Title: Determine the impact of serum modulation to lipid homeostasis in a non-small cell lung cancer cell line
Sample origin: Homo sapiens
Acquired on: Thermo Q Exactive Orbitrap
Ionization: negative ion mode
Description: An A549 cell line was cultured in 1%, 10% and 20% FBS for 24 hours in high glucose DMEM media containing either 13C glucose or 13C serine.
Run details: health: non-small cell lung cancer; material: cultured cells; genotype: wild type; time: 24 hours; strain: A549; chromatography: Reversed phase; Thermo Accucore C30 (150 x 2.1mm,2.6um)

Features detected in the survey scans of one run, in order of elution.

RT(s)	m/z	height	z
1555	1110.222	4.5e4	-
1556	796.179	4.5e4	-
1556	1036.205	4.3e4	-
1557	738.143	4.6e4	-
1557	987.224	4.5e4	-
1559	521.117	4.7e4	-
1560	1168.255	4.5e4	-
1560	538.152	4.5e4	-
1562	1037.223	5.3e4	-
1563	810.199	4.9e4	-
1563	805.204	4.3e4	-
1563	507.122	4.4e4	-
1565	889.189	7.5e4	-
1566	719.131	4.9e4	-
1566	969.214	4.4e4	-
1567	911.170	4.4e4	-
1567	1078.193	4.4e4	-
1567	1111.257	4.4e4	-
1569	630.116	5.0e4	-
1570	825.175	5.3e4	-
1571	945.170	5.2e4	-
1571	881.156	4.8e4	-
1571	796.177	4.5e4	-
1571	655.118	4.5e4	-
1572	1183.236	5.9e4	-
1573	1142.207	4.9e4	-
1575	1169.227	5.3e4	-
1575	860.194	5.0e4	-
1575	566.085	4.8e4	-
1575	1078.194	4.7e4	-
1575	543.097	4.5e4	-
1576	987.224	5.1e4	-
1576	1168.257	4.9e4	-
1578	606.117	5.0e4	-
1578	810.198	4.6e4	-
1579	523.510	4.4e4	-
1580	1047.242	4.8e4	-
1580	802.156	4.7e4	-
1580	572.119	4.3e4	-
1581	997.210	4.8e4	-
1582	802.217	4.9e4	-
1582	499.436	4.7e4	-
1582	730.158	7.6e4	-
1582	316.948	6.8e4	-
1582	427.093	4.9e4	-
1582	738.143	4.7e4	-
1582	425.400	4.6e4	-
1582	225.025	4.6e4	-
1582	461.100	4.5e4	-
1582	1127.289	4.4e4	-
1583	489.131	5.4e4	-
1583	723.163	4.6e4	-
1584	283.264	6.6e4	-
1584	293.180	6.3e4	-
1584	873.193	5.9e4	-
1584	680.195	5.5e4	-
1584	217.030	4.8e4	-
1584	787.177	4.5e4	-
1584	930.243	4.4e4	-
1584	459.328	9.8e4	-
1584	473.100	4.8e4	-
1585	661.185	5.0e4	-
1586	538.152	4.7e4	-
1586	609.559	4.4e4	-
1586	553.504	4.4e4	-
1588	1145.245	7.0e4	-
1588	987.225	5.4e4	-
1588	313.165	4.9e4	-
1590	634.153	5.6e4	-
1590	825.176	5.0e4	-
1590	719.132	4.5e4	-
1592	1013.715	4.6e4	-
1594	981.205	5.1e4	-
1594	1040.228	4.5e4	-
1596	1142.207	5.1e4	-
1597	630.116	4.9e4	-
1598	1061.223	4.4e4	-
1598	1100.217	4.4e4	-
1598	1046.207	4.8e4	-
1599	945.170	5.3e4	-
1599	881.156	4.8e4	-
1600	1078.193	5.0e4	-
1601	538.152	4.7e4	-
1601	808.222	4.8e4	-
1601	558.103	4.6e4	-
1602	647.130	5.4e4	-
1602	543.097	5.2e4	-
1602	761.162	5.1e4	-
1603	1041.200	4.6e4	-
1603	1174.247	6.0e4	-
1603	674.130	5.6e4	-
1603	606.117	5.2e4	-
1603	969.215	4.9e4	-
1604	461.100	5.2e4	-
1605	1013.242	5.1e4	-
1605	296.890	4.8e4	-
1607	1045.720	6.6e4	-
1607	802.157	4.6e4	-
1607	617.138	1.3e5	-
1608	777.173	7.6e4	-
1608	789.212	6.0e4	-
1608	565.145	5.4e4	-
1608	709.167	5.0e4	-
1611	873.194	5.8e4	-
1611	1185.295	5.2e4	-
1611	796.179	4.8e4	-
1611	1047.242	6.1e4	-
1611	537.526	4.5e4	-
1612	825.193	5.7e4	-
1612	1037.223	5.4e4	-
1612	469.104	5.4e4	-
1613	1050.227	5.7e4	-
1613	945.170	5.3e4	-
1613	853.227	5.0e4	-
1613	602.130	5.0e4	-
1613	313.165	4.6e4	-
1613	1078.715	4.6e4	-
1613	525.471	6.1e4	-
1613	1078.193	5.0e4	-
1614	869.182	5.4e4	-
1614	1104.242	4.6e4	-
1614	860.194	4.3e4	-
1615	636.133	9.2e4	-
1615	661.145	6.2e4	-
1615	1033.227	4.5e4	-
1616	410.162	4.6e4	-
1618	575.136	1.5e5	-
1618	802.156	4.7e4	-
1619	761.162	4.3e4	-
1619	488.119	1.1e5	-
1619	866.231	4.4e4	-
1620	983.229	6.2e4	-
1620	1101.236	4.5e4	-
1620	1071.226	5.1e4	-
1620	572.119	4.4e4	-
1621	265.148	1.0e5	-
1621	296.890	4.6e4	-
1621	499.436	4.5e4	-
1621	743.204	1.8e5	-
1621	751.157	1.0e5	-
1621	1063.274	6.8e4	-
1621	1127.289	5.6e4	-
1621	558.103	5.6e4	-
1623	969.214	5.3e4	-
1623	609.559	5.0e4	-
1623	1174.243	4.9e4	-
1624	674.130	4.5e4	-
1624	652.164	1.6e5	-
1624	655.162	6.2e4	-
1624	719.132	4.7e4	-
1624	761.162	4.5e4	-
1624	661.185	4.5e4	-
1625	744.208	5.2e4	-
1625	802.157	5.0e4	-
1625	523.510	5.0e4	-
1625	787.177	4.8e4	-
1625	981.205	4.7e4	-
1625	555.483	4.3e4	-
1626	1183.236	6.3e4	-
1626	491.107	8.5e4	-
1626	680.195	4.9e4	-
1626	309.171	4.3e4	-
1627	555.499	5.2e4	-
1627	1013.242	4.7e4	-
1628	447.084	2.4e5	-
1628	805.168	6.9e4	-
1628	738.202	4.4e4	-
1629	987.225	4.9e4	-
1630	821.198	1.0e5	-
1635	410.162	4.5e4	-
1635	597.131	5.0e4	-
1636	1142.207	5.5e4	-
1636	1041.200	4.5e4	-
1636	1013.713	4.3e4	-
1637	911.170	4.8e4	-
1637	802.157	4.9e4	-
1637	697.149	4.6e4	-
1638	738.202	4.3e4	-
1639	1078.193	6.0e4	-
1639	1199.219	4.7e4	-
1639	815.139	5.8e4	-
1639	1174.248	5.3e4	-
1640	853.227	5.0e4	-
1640	511.123	4.9e4	-
1640	817.141	4.7e4	-
1640	1071.226	4.8e4	-
1641	1045.720	6.3e4	-
1641	796.179	5.1e4	-
1641	1013.242	4.3e4	-
1642	485.100	4.4e4	-
1642	976.213	4.6e4	-
1643	1168.256	4.6e4	-
1643	1104.242	4.4e4	-
1643	987.224	4.3e4	-
1643	533.117	6.3e4	-
1643	591.124	4.7e4	-
1647	997.210	4.6e4	-
1648	410.162	4.4e4	-
1649	313.165	4.6e4	-
1649	553.504	5.0e4	-
1649	477.086	4.4e4	-
1650	1041.200	4.9e4	-
1650	427.093	4.5e4	-
1650	811.177	4.4e4	-
1651	1078.193	5.8e4	-
1651	1040.228	5.4e4	-
1652	1111.257	4.5e4	-
1654	825.176	5.7e4	-
1654	645.133	5.5e4	-
1654	796.178	4.9e4	-
1654	680.196	4.5e4	-
1655	1174.247	4.9e4	-
1655	566.085	4.6e4	-
1655	853.226	4.4e4	-
1655	577.117	4.4e4	-
1656	976.214	4.5e4	-
1656	1033.227	4.8e4	-
1657	473.100	4.5e4	-
1657	1046.206	4.4e4	-
1658	808.222	5.0e4	-
1658	555.483	4.7e4	-
1658	543.097	4.4e4	-
1659	1047.242	4.9e4	-
1659	911.169	4.5e4	-
1659	1127.289	4.4e4	-
1660	1169.227	4.8e4	-
1660	783.144	4.3e4	-
1661	661.185	5.0e4	-
1661	873.193	4.6e4	-
1661	231.932	4.6e4	-
1662	572.119	4.8e4	-
1663	251.071	4.6e4	-
1664	761.162	5.9e4	-
1664	647.130	5.2e4	-
1664	425.400	4.4e4	-
1664	1005.195	5.0e4	-
1664	1046.205	4.4e4	-
1665	981.205	4.4e4	-
1665	982.194	4.4e4	-
1665	511.123	4.4e4	-
1667	1114.240	4.9e4	-
1667	951.244	4.7e4	-
1668	1168.256	6.0e4	-
1668	872.237	4.8e4	-
1668	1142.206	4.5e4	-
1670	783.144	5.1e4	-
1670	1047.242	5.6e4	-
1670	591.124	4.4e4	-
1671	1105.214	4.9e4	-
1671	499.436	4.4e4	-
1673	1046.207	4.8e4	-
1675	825.194	5.1e4	-
1675	1169.225	4.6e4	-
1675	526.107	4.5e4	-
1675	1036.205	4.4e4	-
1675	853.227	4.3e4	-
1676	1127.289	4.6e4	-
1676	680.196	4.5e4	-
1676	655.119	4.4e4	-
1677	697.149	5.7e4	-
1677	753.128	4.5e4	-
1678	469.104	4.7e4	-
1678	666.143	7.1e4	-
1679	559.115	7.5e4	-
1679	810.198	6.6e4	-
1679	1007.211	6.2e4	-
1679	987.224	5.0e4	-
1679	572.119	4.5e4	-
1680	1173.246	1.4e5	-
1680	737.140	1.8e5	-
1680	549.113	1.2e5	-
1680	889.189	6.7e4	-
1685	313.165	4.4e4	-
1686	817.141	4.6e4	-
1686	1174.247	5.4e4	-
1686	1078.193	5.3e4	-
1687	1041.200	4.4e4	-
1687	558.103	4.4e4	-
1687	997.209	5.2e4	-
1687	477.086	4.8e4	-
1687	808.223	4.7e4	-
1688	977.188	5.0e4	-
1689	719.132	4.7e4	-
1689	555.483	4.5e4	-
1689	674.131	4.4e4	-
1690	796.179	5.0e4	-
1690	1037.223	4.8e4	-
1690	577.117	4.5e4	-
1691	461.100	4.9e4	-
1692	427.094	4.6e4	-
1692	969.214	4.5e4	-
1693	825.194	4.7e4	-
1695	1005.194	4.5e4	-
1696	981.205	4.4e4	-
1697	697.149	5.0e4	-
1697	873.194	4.6e4	-
1697	597.132	4.6e4	-
1697	425.401	4.5e4	-
1697	930.243	4.4e4	-
1697	923.210	6.2e4	-
1698	1169.227	4.5e4	-
1699	987.225	5.1e4	-
1700	1142.207	5.3e4	-
1700	615.178	1.4e5	-
1700	922.199	7.4e4	-
1700	1104.242	6.2e4	-
1700	808.222	5.1e4	-
1700	1178.253	4.7e4	-
1700	1046.206	4.5e4	-
1700	1033.227	4.4e4	-
1701	555.499	5.0e4	-
1701	647.130	4.8e4	-
1701	723.163	4.6e4	-
1702	565.145	5.5e4	-
1702	427.094	4.6e4	-
1702	1174.243	5.8e4	-
1702	1100.217	5.4e4	-
1702	495.479	5.3e4	-
1702	913.137	4.7e4	-
1702	680.196	4.4e4	-
1703	911.170	4.7e4	-
1703	634.153	4.5e4	-
1703	523.510	4.4e4	-
1703	543.097	5.4e4	-
1703	1040.227	5.1e4	-
1705	738.143	4.9e4	-
1705	572.119	4.5e4	-
1706	976.214	4.8e4	-
1706	972.191	4.6e4	-
1707	1169.227	5.7e4	-
1707	537.149	2.2e5	-
1707	499.436	5.1e4	-
1707	238.932	4.6e4	-
1708	781.167	1.2e5	-
1708	731.169	9.2e4	-
1708	697.149	5.1e4	-
1708	461.100	4.9e4	-
1709	783.144	5.4e4	-
1709	1037.223	4.5e4	-
1709	725.198	6.3e4	-
1709	1009.183	6.2e4	-
1709	750.144	6.0e4	-
1709	591.124	4.7e4	-
1710	1137.211	6.0e4	-
1710	1071.226	4.5e4	-
1710	802.156	4.4e4	-
1711	566.085	4.4e4	-
1712	741.154	8.2e4	-
1712	1041.200	4.9e4	-
1712	817.141	4.9e4	-
1712	709.167	4.4e4	-
1713	791.188	7.7e4	-
1713	753.128	4.5e4	-
1713	231.932	4.4e4	-
1713	1046.206	4.4e4	-
1713	555.120	1.2e5	-
1714	1013.713	5.0e4	-
1715	427.094	4.5e4	-
1716	661.185	5.4e4	-
1716	796.178	5.0e4	-
1718	908.175	4.4e4	-
1718	873.194	4.4e4	-
1719	1078.193	5.7e4	-
1719	783.143	5.3e4	-
1719	911.170	5.1e4	-
1719	1114.240	4.8e4	-
1720	982.193	4.6e4	-
1720	872.237	4.6e4	-
1721	1104.242	5.8e4	-
1722	1040.228	5.3e4	-
1722	975.183	5.0e4	-
1722	655.162	4.6e4	-
1723	976.214	5.4e4	-
1723	558.103	4.6e4	-
1725	485.100	5.2e4	-
1725	313.165	4.9e4	-
1726	1046.207	4.9e4	-
1726	1040.198	1.3e5	-
1726	697.149	4.9e4	-
1726	1142.207	4.6e4	-
1727	537.112	1.3e5	-
1727	327.180	5.8e4	-
1727	1050.226	5.6e4	-
1727	923.211	5.5e4	-
1727	680.195	5.2e4	-
1727	709.167	5.0e4	-
1727	1071.225	4.9e4	-
1727	805.204	4.5e4	-
1727	477.086	4.5e4	-
1728	1174.245	5.3e4	-
1729	873.193	5.5e4	-
1729	507.122	4.3e4	-
1729	633.150	1.9e5	1
1729	987.225	4.9e4	-
1729	738.202	4.4e4	-
1731	296.890	4.6e4	-
1731	787.177	4.6e4	-
1731	853.227	4.5e4	-
1731	555.483	4.5e4	-
1731	585.131	7.5e4	-
